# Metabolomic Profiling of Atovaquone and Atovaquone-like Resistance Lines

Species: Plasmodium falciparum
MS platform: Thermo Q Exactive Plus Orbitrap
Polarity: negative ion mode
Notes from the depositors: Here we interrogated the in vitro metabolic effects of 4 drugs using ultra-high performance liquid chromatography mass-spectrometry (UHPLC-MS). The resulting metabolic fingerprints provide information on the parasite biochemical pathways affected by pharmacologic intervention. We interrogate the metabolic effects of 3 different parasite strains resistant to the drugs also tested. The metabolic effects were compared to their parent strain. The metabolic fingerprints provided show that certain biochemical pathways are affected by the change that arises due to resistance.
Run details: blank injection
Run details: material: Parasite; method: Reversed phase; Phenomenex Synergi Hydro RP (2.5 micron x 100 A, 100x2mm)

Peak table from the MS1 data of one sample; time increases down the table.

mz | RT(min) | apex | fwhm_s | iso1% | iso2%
266.153 | 14.94 | 6.1e4 | 6 | - | -
288.146 | 14.94 | 6.0e4 | 14 | - | -
203.093 | 14.95 | 2.4e5 | 10 | - | -
241.156 | 14.95 | 8.3e4 | 13 | - | -
209.004 | 14.95 | 6.8e4 | 9 | - | -
435.166 | 14.97 | 6.3e4 | 7 | - | -
171.103 | 14.98 | 1.8e5 | 50 | - | -
239.093 | 14.98 | 1.4e5 | 6 | - | -
570.365 | 14.98 | 1.2e5 | 7 | - | -
227.129 | 14.98 | 1.2e5 | 7 | - | -
425.143 | 14.98 | 1.0e5 | 25 | - | -
357.227 | 14.98 | 9.6e4 | 5 | - | -
184.061 | 14.98 | 6.7e4 | 8 | - | -
400.326 | 14.98 | 6.6e4 | 6 | - | -
154.051 | 14.99 | 3.1e5 | 6 | - | -
259.166 | 14.99 | 2.2e5 | 10 | - | -
482.239 | 14.99 | 2.1e5 | 10 | 33 | -
454.216 | 14.99 | 1.9e5 | 19 | - | -
142.087 | 14.99 | 1.7e5 | 10 | - | -
498.271 | 14.99 | 1.3e5 | 7 | - | -
233.103 | 14.99 | 1.3e5 | 35 | - | -
467.190 | 14.99 | 1.3e5 | 18 | - | -
524.287 | 14.99 | 8.3e4 | 14 | - | -
537.234 | 14.99 | 8.1e4 | 7 | - | -
357.216 | 14.99 | 7.3e4 | 7 | - | -
195.077 | 14.99 | 7.1e4 | 6 | - | -
501.234 | 15.00 | 1.1e5 | 9 | - | -
580.349 | 15.00 | 9.3e4 | 16 | - | -
469.244 | 15.00 | 7.8e4 | 8 | - | -
189.113 | 15.00 | 7.4e4 | 10 | - | -
400.170 | 15.00 | 7.4e4 | 10 | - | -
471.271 | 15.00 | 6.3e4 | 9 | - | -
725.532 | 15.00 | 6.0e4 | 14 | - | -
129.056 | 15.01 | 3.9e5 | 9 | - | -
427.197 | 15.01 | 3.8e5 | 7 | 25 | -
137.061 | 15.01 | 2.9e5 | 9 | - | -
297.080 | 15.01 | 2.1e5 | 3 | - | -
357.084 | 15.01 | 1.7e5 | 4 | - | -
522.271 | 15.01 | 1.5e5 | 9 | 39 | -
141.056 | 15.01 | 1.3e5 | 25 | - | -
395.102 | 15.01 | 1.2e5 | 11 | - | -
528.318 | 15.01 | 9.0e4 | 12 | - | -
357.069 | 15.01 | 8.6e4 | 10 | - | -
229.108 | 15.01 | 8.5e4 | 24 | - | -
465.230 | 15.01 | 7.6e4 | 14 | - | -
525.270 | 15.01 | 6.6e4 | 8 | - | -
442.217 | 15.01 | 6.1e4 | 6 | - | -
130.944 | 15.02 | 4.0e5 | 31 | - | -
379.137 | 15.02 | 3.8e5 | 24 | 22 | -
297.186 | 15.02 | 2.9e5 | 5 | 18 | -
357.224 | 15.02 | 2.2e5 | 5 | - | -
232.119 | 15.02 | 2.0e5 | 10 | - | -
164.064 | 15.02 | 1.4e5 | 10 | - | -
521.161 | 15.02 | 1.1e5 | 17 | - | -
415.197 | 15.02 | 1.1e5 | 10 | - | -
297.197 | 15.02 | 9.9e4 | 4 | - | -
357.239 | 15.02 | 9.7e4 | 12 | - | -
500.250 | 15.02 | 9.0e4 | 21 | - | -
540.281 | 15.02 | 8.0e4 | 14 | - | -
297.240 | 15.02 | 6.4e4 | 3 | - | -
526.338 | 15.02 | 5.8e4 | 10 | - | -
399.166 | 15.03 | 3.9e5 | 10 | - | -
115.921 | 15.03 | 3.6e5 | 29 | - | -
153.103 | 15.03 | 2.8e5 | 5 | - | -
443.193 | 15.03 | 2.0e5 | 7 | - | -
373.150 | 15.03 | 1.8e5 | 10 | 24 | -
413.182 | 15.03 | 1.3e5 | 9 | - | -
297.086 | 15.03 | 9.3e4 | 4 | - | -
230.103 | 15.03 | 6.3e4 | 32 | - | -
441.213 | 15.03 | 3.0e5 | 6 | - | -
115.076 | 15.03 | 2.8e5 | 7 | - | -
411.127 | 15.03 | 6.8e4 | 8 | - | -
367.138 | 15.03 | 5.7e4 | 12 | - | -
557.308 | 15.04 | 4.2e5 | 9 | 32 | -
360.162 | 15.04 | 3.4e5 | 10 | - | -
582.365 | 15.04 | 1.6e5 | 6 | - | -
337.147 | 15.04 | 9.9e4 | 12 | - | -
455.192 | 15.04 | 9.0e4 | 9 | - | -
461.124 | 15.04 | 7.6e4 | 5 | - | -
606.270 | 15.04 | 6.0e4 | 10 | - | -
471.242 | 15.04 | 5.7e4 | 6 | - | -
410.182 | 15.05 | 1.8e5 | 11 | - | -
178.071 | 15.05 | 1.1e5 | 10 | - | -
396.171 | 15.05 | 8.4e4 | 13 | - | -
512.286 | 15.05 | 7.9e4 | 10 | - | -
598.360 | 15.05 | 6.9e4 | 9 | - | -
344.135 | 15.05 | 6.8e4 | 9 | - | -
315.237 | 15.05 | 6.0e4 | 8 | - | -
397.168 | 15.06 | 3.2e5 | 13 | 23 | -
621.272 | 15.06 | 1.6e5 | 9 | 37 | -
284.223 | 15.06 | 1.2e5 | 19 | - | -
554.370 | 15.06 | 8.3e4 | 7 | - | -
429.177 | 15.06 | 6.7e4 | 9 | - | -
441.164 | 15.06 | 5.7e4 | 6 | - | -
612.376 | 15.07 | 1.8e5 | 6 | 32 | -
296.407 | 15.07 | 7.7e4 | 9 | - | -
213.964 | 15.07 | 7.3e4 | 5 | - | -
356.197 | 15.07 | 6.1e4 | 11 | - | -
596.381 | 15.07 | 5.9e4 | 2 | - | -
429.086 | 15.07 | 5.8e4 | 10 | - | -
